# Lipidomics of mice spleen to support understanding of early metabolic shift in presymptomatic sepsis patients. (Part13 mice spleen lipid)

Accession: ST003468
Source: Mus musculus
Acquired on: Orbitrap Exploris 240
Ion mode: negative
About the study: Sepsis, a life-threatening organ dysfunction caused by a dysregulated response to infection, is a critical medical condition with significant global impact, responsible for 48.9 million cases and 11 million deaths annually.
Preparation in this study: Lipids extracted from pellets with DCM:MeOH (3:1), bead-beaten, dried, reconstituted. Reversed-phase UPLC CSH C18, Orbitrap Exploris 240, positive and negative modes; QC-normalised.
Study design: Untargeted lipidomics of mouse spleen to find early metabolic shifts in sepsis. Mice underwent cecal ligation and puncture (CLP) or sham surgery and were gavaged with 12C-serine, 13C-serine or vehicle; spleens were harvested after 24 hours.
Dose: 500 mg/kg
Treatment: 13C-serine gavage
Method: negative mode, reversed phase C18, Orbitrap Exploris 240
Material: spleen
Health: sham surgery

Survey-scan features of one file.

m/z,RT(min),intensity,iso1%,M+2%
593.122,9.76,1.4e5,59,39
1120.523,9.76,1.1e5,50,-
922.578,9.78,8.0e5,54,-
858.526,9.78,5.6e5,50,-
988.484,9.78,1.9e5,-,-
938.553,9.78,1.1e5,82,-
985.552,9.79,2.5e5,38,-
893.153,9.79,2.2e5,-,-
995.073,9.79,1.6e5,-,-
960.548,9.79,1.4e5,-,-
846.560,9.79,1.3e5,-,-
1114.506,9.79,1.1e5,-,-
871.580,9.80,1.2e5,-,-
896.153,9.80,1.0e5,55,-
993.073,9.82,2.2e5,78,-
1040.119,9.82,2.2e5,54,50
898.578,9.82,2.1e5,58,23
992.074,9.82,2.1e5,-,-
996.076,9.83,2.0e5,-,-
963.119,9.85,5.4e5,83,75
1056.043,9.85,2.8e5,83,-
977.151,9.85,1.8e5,87,82
1037.119,9.86,3.8e5,91,75
700.528,9.86,1.2e5,-,-
880.606,9.87,7.1e5,57,-
690.508,9.87,2.9e5,42,14
986.043,9.87,2.2e5,61,74
1037.983,9.87,1.3e5,76,81
816.555,9.87,1.2e5,65,-
1048.012,9.89,6.0e5,64,56
1046.014,9.89,4.0e5,82,-
1058.042,9.89,3.0e5,66,44
982.043,9.89,2.9e5,85,104
1139.154,9.89,1.3e5,-,-
1035.984,9.89,9.9e4,73,-
1071.167,9.90,2.0e5,-,-
1141.154,9.90,1.2e5,70,-
1072.167,9.91,2.3e5,88,-
882.613,9.91,1.3e5,31,-
1140.155,9.92,1.0e5,-,-
947.178,9.92,9.9e4,-,-
205.840,9.93,4.8e5,-,-
209.834,9.93,1.7e5,-,-
968.104,9.93,1.4e5,63,49
736.528,9.93,1.3e5,56,-
219.845,9.94,7.7e5,-,-
255.822,10.04,2.2e5,-,-
1097.198,10.04,1.4e5,91,88
748.528,10.05,3.8e5,50,-
1021.184,10.06,2.7e5,66,-
1019.181,10.07,2.0e5,90,-
744.139,10.07,1.3e5,68,38
766.538,10.09,1.3e5,-,-
983.205,10.11,1.4e5,85,84
555.384,10.12,1.3e5,-,-
341.049,10.13,2.8e5,-,-
743.139,10.13,1.7e5,-,-
595.100,10.13,1.4e5,-,-
1053.168,10.13,1.3e5,-,-
1007.165,10.14,4.3e5,91,-
724.528,10.14,2.7e5,45,-
1029.194,10.14,1.8e5,97,59
820.562,10.14,1.7e5,51,50
961.552,10.14,1.6e5,38,-
966.564,10.14,1.5e5,-,-
893.155,10.15,8.0e5,88,77
803.105,10.15,2.7e5,78,73
1079.188,10.15,2.6e5,94,84
1072.095,10.15,2.5e5,84,-
1100.089,10.15,2.1e5,98,-
1093.059,10.15,1.8e5,-,-
1001.172,10.15,1.7e5,-,-
1075.093,10.15,1.7e5,-,-
772.594,10.15,1.4e5,58,32
1036.118,10.15,1.4e5,-,-
1137.066,10.15,1.4e5,-,-
1127.167,10.15,1.2e5,108,90
299.866,10.15,1.2e5,-,-
875.144,10.16,5.6e5,81,81
898.578,10.16,5.1e5,51,-
1102.087,10.16,2.5e5,79,50
1138.064,10.16,1.9e5,81,75
1054.168,10.16,1.1e5,100,62
608.526,10.16,1.0e5,47,-
1028.536,10.17,1.8e5,50,17
1003.169,10.17,1.8e5,80,57
1091.062,10.17,1.3e5,-,-
1090.060,10.17,1.1e5,-,-
960.549,10.18,2.8e5,-,-
1074.093,10.18,2.5e5,-,-
263.889,10.18,1.7e5,-,-
1037.118,10.18,1.5e5,97,64
1094.057,10.18,1.4e5,54,39
1136.065,10.18,1.4e5,-,-
1076.091,10.18,1.2e5,-,-
1128.035,10.18,1.2e5,78,-
1002.172,10.18,1.2e5,-,-
1092.058,10.20,1.8e5,-,-
784.511,10.21,1.3e5,45,-
856.606,10.24,4.3e5,54,-
954.122,10.25,1.2e5,-,-
257.819,10.26,2.3e5,-,-
955.121,10.26,1.3e5,57,28
1198.030,10.28,2.1e5,73,68
303.939,10.28,1.4e5,-,-
953.121,10.28,1.4e5,-,-
207.837,10.30,5.1e5,-,-
221.889,10.30,1.5e5,-,-
1196.031,10.30,1.4e5,108,-
1140.155,10.30,1.2e5,95,59
297.869,10.30,1.0e5,-,-
219.892,10.31,1.3e5,-,-
218.817,10.35,9.9e4,-,-
917.185,10.37,4.9e5,82,72
926.080,10.37,4.4e5,72,109
916.053,10.37,1.2e5,80,-
736.528,10.38,3.5e5,50,-
936.110,10.38,3.1e5,76,83
918.052,10.38,1.8e5,63,65
978.014,10.38,1.0e5,60,56
988.045,10.39,4.3e5,77,50
1007.123,10.39,2.2e5,94,69
378.918,10.39,1.3e5,-,-
1127.112,10.39,1.3e5,-,-
903.152,10.40,4.0e5,82,65
986.047,10.40,3.8e5,79,-
924.076,10.40,3.4e5,61,-
996.083,10.40,3.3e5,78,92
372.901,10.40,2.0e5,-,-
818.569,10.40,9.9e4,60,-
1143.084,10.42,3.5e5,-,-
1085.127,10.42,3.4e5,-,-
977.157,10.42,3.1e5,67,58
922.078,10.42,3.0e5,-,-
923.078,10.42,2.9e5,-,-
1128.113,10.42,1.7e5,-,-
1023.204,10.42,1.4e5,62,-
502.859,10.42,1.2e5,-,-
789.611,10.42,1.1e5,-,-
1112.099,10.42,1.0e5,-,-
1006.123,10.43,2.9e5,-,-
933.108,10.43,2.2e5,71,55
932.108,10.43,1.9e5,-,-
1089.126,10.43,1.6e5,-,-
1183.128,10.43,1.1e5,-,-
763.568,10.44,2.0e5,-,-
461.116,10.44,1.9e5,-,-
970.199,10.44,1.3e5,-,-
907.207,10.45,6.1e5,85,77
1086.128,10.45,3.6e5,104,64
727.107,10.45,2.4e5,-,-
817.157,10.46,8.0e5,68,59
1032.470,10.46,2.6e5,-,-
967.193,10.46,2.5e5,-,-
762.567,10.46,2.5e5,-,-
203.082,10.46,2.0e5,-,-
790.145,10.46,1.7e5,-,-
1025.143,10.46,1.7e5,-,-
1153.129,10.46,1.7e5,-,-
911.204,10.46,1.5e5,-,-
1138.145,10.46,1.5e5,-,-
791.144,10.46,1.5e5,-,-
729.106,10.46,1.3e5,-,-
1160.148,10.46,1.2e5,-,-
1012.201,10.46,1.1e5,-,-
969.186,10.46,1.0e5,-,-
965.194,10.47,2.9e5,-,-
903.517,10.47,2.9e5,-,-
1146.198,10.47,2.4e5,-,-
850.500,10.47,2.0e5,-,-
1158.149,10.47,1.3e5,-,-
875.146,10.47,1.3e5,61,66
1192.156,10.47,1.3e5,59,-
928.516,10.47,1.2e5,-,-
343.994,10.47,1.2e5,-,-
1164.202,10.47,1.1e5,-,-
1144.083,10.48,4.0e5,75,-
864.505,10.48,3.0e5,60,27
1050.251,10.48,2.7e5,-,-
1140.083,10.48,2.4e5,-,-
886.481,10.48,2.1e5,48,-
1169.117,10.48,2.0e5,62,-
825.500,10.48,1.9e5,-,-
1048.238,10.48,1.7e5,-,-
970.501,10.48,1.7e5,67,-
201.071,10.48,1.5e5,-,-
507.121,10.48,1.3e5,-,-
881.524,10.48,1.3e5,-,-
294.885,10.48,1.1e5,-,-
829.534,10.48,1.0e5,-,-
964.483,10.49,6.2e5,60,-
203.087,10.49,5.6e5,-,-
1174.152,10.49,3.0e5,110,-
1112.148,10.49,2.6e5,-,-
1103.118,10.49,2.6e5,-,-
1022.211,10.49,2.6e5,-,-
1130.113,10.49,2.4e5,103,-
789.144,10.49,2.4e5,-,-
728.108,10.49,2.2e5,-,-
1100.460,10.49,2.0e5,-,-
